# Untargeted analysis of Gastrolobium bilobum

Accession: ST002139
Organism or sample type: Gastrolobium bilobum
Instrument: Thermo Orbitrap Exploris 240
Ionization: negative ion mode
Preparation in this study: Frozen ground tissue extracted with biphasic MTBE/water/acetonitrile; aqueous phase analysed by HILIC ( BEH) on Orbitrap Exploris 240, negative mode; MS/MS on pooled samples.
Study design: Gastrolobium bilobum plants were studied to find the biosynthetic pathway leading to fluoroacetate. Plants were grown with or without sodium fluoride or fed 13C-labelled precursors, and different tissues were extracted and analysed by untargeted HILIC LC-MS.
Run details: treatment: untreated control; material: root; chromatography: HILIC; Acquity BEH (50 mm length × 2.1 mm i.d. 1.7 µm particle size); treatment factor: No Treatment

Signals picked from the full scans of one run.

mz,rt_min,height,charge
439.1068,2.03,7.2e4,-
258.9788,2.03,6.3e4,-
222.9837,2.03,6.2e4,-
142.9817,2.03,5.8e4,-
217.9758,2.03,5.5e4,-
215.9495,2.03,4.4e4,-
304.0341,2.03,2.0e5,-
371.1195,2.03,2.0e5,-
367.9065,2.03,2.0e5,1
388.1095,2.03,9.6e4,-
372.0214,2.03,7.7e4,-
100.9050,2.03,6.9e4,-
177.0405,2.03,5.8e4,-
247.9600,2.03,5.5e4,-
678.8128,2.03,4.8e4,-
390.0006,2.03,4.4e4,-
146.9660,2.03,2.5e5,-
197.9631,2.03,2.1e5,-
189.9970,2.03,4.6e4,-
269.0878,2.03,3.4e5,1
305.0644,2.03,1.0e5,-
383.0808,2.03,8.0e4,-
315.0935,2.03,5.3e4,-
174.0021,2.03,4.4e4,-
332.0834,2.04,9.0e4,-
182.9746,2.04,4.8e4,-
307.0523,2.04,1.7e5,-
209.0667,2.04,5.7e5,-
182.9990,2.04,1.0e5,-
375.0398,2.04,8.9e4,-
129.0193,2.04,5.5e4,-
229.0089,2.04,5.2e4,-
240.8708,2.04,4.8e4,-
297.9247,2.04,4.7e4,-
345.0827,2.04,7.7e4,-
116.0353,2.04,7.2e4,-
344.0401,2.05,2.1e5,-
227.0593,2.05,7.2e4,-
210.0702,2.05,5.7e4,-
305.0126,2.05,5.4e4,-
333.0440,2.05,1.8e5,-
101.0244,2.05,1.0e5,-
289.0542,2.05,4.7e4,-
221.0666,2.06,2.1e5,-
161.0456,2.06,2.0e5,-
245.9842,2.06,1.9e5,-
265.0565,2.06,1.6e5,-
267.0723,2.06,1.4e5,-
346.9783,2.06,1.2e5,-
328.0523,2.06,1.2e5,-
401.0315,2.06,1.2e5,-
364.9816,2.06,6.9e4,-
379.0494,2.06,6.7e4,-
203.0562,2.06,4.6e4,-
469.0197,2.06,4.6e4,-
212.8818,2.06,6.8e4,-
113.0244,2.06,5.8e4,-
190.8883,2.06,5.4e4,-
607.1727,2.06,4.4e5,1
523.0897,2.06,1.7e5,-
460.1674,2.06,6.3e4,-
79.0176,2.06,4.8e4,-
50.5672,2.07,2.9e5,-
447.1356,2.07,2.6e5,-
431.1406,2.07,2.5e5,-
56.1225,2.07,5.3e4,-
441.0335,2.07,1.8e5,-
429.1250,2.07,1.0e5,-
129.9364,2.07,8.3e4,-
533.1724,2.07,7.8e4,-
236.0776,2.07,7.6e4,-
535.1874,2.07,7.3e4,-
96.7782,2.07,6.0e4,-
349.8671,2.07,2.7e5,-
477.1469,2.07,2.5e5,1
400.0917,2.07,2.3e5,-
98.9068,2.07,1.8e5,-
439.0072,2.07,1.8e5,-
185.9474,2.07,1.3e5,-
96.7797,2.07,1.1e5,-
157.9313,2.07,1.1e5,-
441.0052,2.07,1.0e5,-
143.9520,2.07,9.3e4,-
415.1093,2.07,8.6e4,-
223.0612,2.08,5.8e5,1
233.9298,2.08,5.1e5,-
521.1725,2.08,4.0e5,-
239.0562,2.08,3.9e5,-
482.0369,2.08,2.5e5,-
678.3101,2.08,2.4e5,2
173.9262,2.08,1.9e5,-
175.0612,2.08,1.3e5,-
436.0316,2.08,1.2e5,-
186.9342,2.08,1.2e5,-
417.1252,2.08,9.4e4,-
380.0862,2.08,6.8e4,-
507.1568,2.08,4.0e5,1
491.1619,2.08,3.6e5,1
533.1360,2.08,2.2e5,1
506.1020,2.08,1.7e5,1
227.0557,2.08,1.5e5,-
142.8967,2.08,1.1e5,-
655.3071,2.08,8.0e4,-
551.1831,2.08,3.6e5,1
175.9418,2.08,7.8e4,-
551.0272,2.08,7.3e4,-
487.1083,2.08,5.8e4,-
483.0392,2.08,8.6e4,-
188.9416,2.09,2.3e5,-
347.8328,2.09,8.2e4,-
221.0667,2.09,2.0e5,-
550.0242,2.09,1.9e5,-
267.0723,2.09,1.8e5,-
642.0355,2.09,1.7e5,-
265.0566,2.09,1.2e5,-
182.9777,2.09,9.8e4,-
349.8294,2.09,8.0e4,-
161.0456,2.09,1.6e5,-
333.0439,2.09,1.2e5,-
160.0615,2.09,8.1e4,-
101.0244,2.09,8.3e4,-
401.0315,2.09,7.0e4,-
138.8601,2.09,6.1e4,-
297.9249,2.09,6.1e4,-
623.2043,2.09,5.9e4,-
149.0455,2.10,2.2e5,-
68.9959,2.10,2.0e5,-
376.1097,2.10,1.7e5,-
427.1067,2.10,1.3e5,-
367.9065,2.10,1.2e5,-
359.1196,2.10,1.5e5,-
313.1141,2.10,7.7e4,-
129.9758,2.10,7.5e4,-
345.0827,2.10,6.7e4,-
349.0904,2.10,6.1e4,-
254.0153,2.10,5.4e4,-
349.0753,2.10,1.8e5,-
182.9779,2.10,1.0e5,-
417.0627,2.10,7.3e4,-
394.8908,2.10,7.1e4,-
346.0558,2.10,6.5e4,-
217.0300,2.10,5.9e4,-
225.0616,2.10,3.4e5,-
215.0328,2.10,1.3e5,-
326.9034,2.10,1.0e5,-
203.1037,2.10,8.6e4,-
226.8012,2.10,6.6e4,-
242.0520,2.10,5.7e4,-
210.0701,2.10,5.7e4,-
308.0988,2.11,5.4e5,1
145.0619,2.11,4.8e5,-
213.0493,2.11,2.8e5,-
182.9984,2.11,1.1e5,-
180.9731,2.11,1.0e5,-
487.1780,2.11,9.6e4,-
293.0492,2.11,8.8e4,-
349.0239,2.11,8.5e4,-
230.0393,2.11,7.9e4,-
163.9857,2.11,6.4e4,-
331.9954,2.11,5.7e4,-
114.9899,2.11,5.5e4,-
146.9660,2.11,2.5e5,-
248.9600,2.11,1.6e5,-
258.9159,2.11,9.7e4,-
163.0612,2.11,7.4e4,-
142.8967,2.11,5.6e4,-
387.0983,2.11,4.6e4,-
207.0510,2.11,1.3e5,-
401.1301,2.11,1.1e5,-
418.1205,2.11,8.6e4,-
469.1177,2.11,6.9e4,-
316.9478,2.11,6.8e4,-
82.9719,2.11,5.2e4,-
184.9844,2.11,4.9e4,-
192.8406,2.11,4.4e4,-
197.9631,2.11,1.5e5,-
313.0305,2.12,6.3e4,-
240.8707,2.12,5.0e4,-
245.0338,2.12,4.7e5,1
189.0129,2.12,2.0e5,-
446.1517,2.12,1.8e5,-
240.0102,2.12,1.2e5,-
269.0878,2.12,8.9e4,-
305.0126,2.12,7.7e4,-
222.9837,2.12,5.7e4,-
201.0016,2.12,5.1e4,-
249.0915,2.12,4.9e5,-
244.9634,2.12,3.5e5,-
172.0227,2.12,2.3e5,-
236.0776,2.12,2.3e5,-
118.0510,2.12,1.7e5,-
231.0599,2.12,1.1e5,-
203.9601,2.12,8.8e4,-
332.0836,2.12,6.7e4,-
317.0788,2.12,6.3e4,-
146.0346,2.12,5.9e4,-
225.0493,2.12,5.3e4,-
226.9963,2.12,4.7e4,-
203.0674,2.12,1.0e5,-
290.9696,2.12,9.2e4,-
405.0652,2.13,1.9e5,-
182.9993,2.13,1.1e5,-
190.8883,2.13,6.2e4,-
288.0311,2.13,5.0e4,-
311.0223,2.13,1.2e5,-
258.0707,2.13,6.6e4,-
177.0405,2.13,5.2e4,-
189.9458,2.13,4.5e4,-
132.0414,2.13,2.8e5,-
243.0346,2.13,1.6e5,-
231.9466,2.13,1.3e5,-
351.1020,2.13,1.0e5,-
142.9446,2.13,5.5e4,-
227.9369,2.13,5.3e4,-
141.9365,2.13,5.2e4,-
88.0040,2.13,4.9e4,-
231.9163,2.13,1.4e5,-
203.9368,2.13,9.7e4,-
397.0705,2.13,7.9e4,-
189.9403,2.13,7.0e4,-
273.9424,2.13,6.7e4,-
373.0837,2.13,4.9e4,-
329.0829,2.14,1.7e5,-
317.0099,2.14,1.5e5,-
159.0775,2.14,8.2e4,-
135.0299,2.14,1.1e5,-
251.0050,2.14,7.7e4,-
200.0370,2.14,4.4e4,-
147.0299,2.14,5.5e5,-
263.0997,2.14,3.9e5,-
353.0692,2.14,3.0e5,-
315.0422,2.14,2.5e5,-
363.0246,2.14,1.8e5,-
115.0037,2.14,1.7e5,-
473.1622,2.14,1.5e5,-
230.9710,2.14,1.2e5,-
439.1168,2.14,9.9e4,-
166.0438,2.14,7.6e4,-
297.0317,2.14,7.4e4,-
189.0047,2.14,7.3e4,-
276.9763,2.14,7.3e4,-
507.1047,2.14,7.1e4,-
349.0366,2.14,5.2e4,-
317.9798,2.14,1.4e5,-
182.9781,2.14,1.0e5,-
287.0498,2.14,1.0e5,-
273.0205,2.14,9.1e4,-
224.0646,2.14,7.8e4,-
431.0124,2.14,6.8e4,-
231.9198,2.14,6.3e4,-
289.0172,2.14,5.3e4,-
269.9800,2.14,5.3e4,-
215.9369,2.14,4.8e4,-
388.8761,2.14,4.6e4,-
239.0650,2.14,1.4e5,-
68.9958,2.14,1.3e5,-
393.1005,2.14,6.1e4,-
421.0566,2.14,6.0e4,-
216.0238,2.15,3.0e5,-
267.0211,2.15,2.2e5,-
209.0303,2.15,7.5e4,-
344.9645,2.15,6.9e4,-
217.0829,2.15,6.8e4,-
194.9886,2.15,6.0e4,-
335.0083,2.15,8.9e4,-
323.0286,2.15,5.8e4,-
298.9581,2.15,5.7e4,-
357.1037,2.15,5.3e4,-
146.9660,2.15,1.9e5,-
197.9632,2.15,1.6e5,-
341.1090,2.15,6.2e4,-
191.0561,2.15,4.3e5,-
183.0024,2.15,5.4e4,-
229.0088,2.15,5.3e4,-
192.8406,2.16,5.8e4,-
163.9858,2.16,5.5e4,-
226.9963,2.16,4.4e4,-
216.0990,2.16,1.8e5,-
322.0632,2.16,5.8e4,-
245.9711,2.16,1.3e5,-
231.9469,2.16,1.3e5,-
313.9581,2.16,8.7e4,-
297.9849,2.16,5.8e4,-
159.0776,2.16,4.7e4,-
315.0811,2.16,4.7e5,-
214.0333,2.16,4.0e5,-
239.0562,2.16,3.4e5,-
236.0152,2.16,3.1e5,-
286.9739,2.16,2.5e5,-
188.9415,2.16,2.3e5,-
135.0185,2.16,1.1e5,-
227.9368,2.16,9.4e4,-
129.0193,2.16,9.3e4,-
359.0449,2.16,9.2e4,-
354.9614,2.16,8.0e4,-
369.0005,2.16,7.2e4,-
168.0280,2.16,6.9e4,-
230.9408,2.16,6.8e4,-
408.8811,2.16,6.6e4,-
273.9423,2.16,6.3e4,-
422.9485,2.16,4.8e4,-
57.9833,2.16,4.4e4,-
96.0203,2.16,4.4e4,-
134.0176,2.17,4.4e5,-
128.0353,2.17,2.3e5,-
337.0630,2.17,2.3e5,-
180.9812,2.17,1.9e5,-
249.9423,2.17,1.5e5,-
317.0100,2.17,1.2e5,-
231.0234,2.17,1.1e5,-
102.0561,2.17,9.9e4,-
347.0185,2.17,8.2e4,-
267.9528,2.17,7.9e4,-
488.1621,2.17,5.1e4,-
251.9892,2.17,4.9e4,-
191.0197,2.17,5.6e5,-
390.8704,2.17,3.6e5,1
217.9918,2.17,1.3e5,-
231.9197,2.17,9.9e4,-
157.9314,2.17,8.5e4,-
79.0176,2.17,5.7e4,-
80.0016,2.17,5.3e4,-
266.0048,2.17,5.3e4,-
187.9362,2.17,4.7e4,-
68.0016,2.17,1.4e5,-
182.9779,2.17,1.2e5,-
66.0098,2.17,1.1e5,-
135.0299,2.17,1.1e5,-
304.0028,2.17,1.0e5,-
311.1096,2.17,9.5e4,-
302.0495,2.17,9.4e4,-
381.9455,2.17,7.9e4,-
195.0510,2.17,4.3e5,-
343.0458,2.17,1.7e5,-
237.0616,2.17,1.1e5,-
128.9596,2.17,6.1e4,-
305.0126,2.17,5.1e4,-
105.0193,2.17,4.9e4,-
345.0828,2.17,4.7e4,-
297.9248,2.17,4.6e4,-
132.9918,2.18,5.6e5,-
68.9959,2.18,2.1e5,-
102.9488,2.18,4.9e4,-
201.0017,2.18,7.7e4,-
116.9286,2.18,6.7e4,-
374.0941,2.18,6.4e4,-
114.9899,2.18,5.1e4,-
258.9159,2.18,1.7e5,-
304.9926,2.18,6.7e4,-
357.1043,2.18,7.3e4,-
250.0182,2.18,5.3e4,-
248.9604,2.19,1.9e5,-
269.0878,2.19,5.4e5,1
305.0645,2.19,3.6e5,-
307.0618,2.19,1.3e5,-
383.0808,2.19,2.9e5,1
144.9918,2.19,5.9e4,-
306.9810,2.19,4.8e4,-
238.8701,2.19,4.7e4,-
98.9068,2.19,1.1e5,-
171.0064,2.20,3.0e5,-
238.9938,2.20,8.7e4,-
182.9988,2.20,1.3e5,-
174.9561,2.20,1.0e5,-
316.9479,2.20,8.1e4,-
188.9331,2.20,4.8e4,-
401.1302,2.20,9.0e4,-
475.1302,2.20,6.4e4,-
418.1201,2.20,6.4e4,-
183.0026,2.20,4.8e4,-
455.1018,2.20,5.7e5,1
377.0857,2.20,5.3e5,1
505.0986,2.20,1.1e5,-
469.1172,2.20,5.1e4,-
142.8966,2.21,4.9e4,-
349.8674,2.21,4.5e4,-
182.9780,2.21,1.4e5,-
254.0155,2.21,5.1e4,-
68.9959,2.21,1.4e5,-
394.8908,2.21,8.9e4,-
247.9600,2.22,8.2e4,-
102.9488,2.22,5.2e4,-
162.8391,2.22,5.1e4,-
328.9040,2.22,4.5e4,-
361.9823,2.22,4.4e4,-
330.0444,2.22,1.2e5,-
180.9730,2.22,1.2e5,-
225.0495,2.22,7.6e4,-
161.8844,2.22,6.3e4,-
212.8818,2.22,4.9e4,-
197.9632,2.22,2.4e5,-
317.0549,2.22,1.5e5,-
326.9034,2.22,1.2e5,-
427.1096,2.22,1.2e5,-
210.8841,2.22,7.5e4,-
237.8713,2.22,4.8e4,-
196.0544,2.22,4.5e4,-
406.1204,2.22,1.6e5,-
457.1176,2.22,6.7e4,-
240.8709,2.22,5.5e4,-
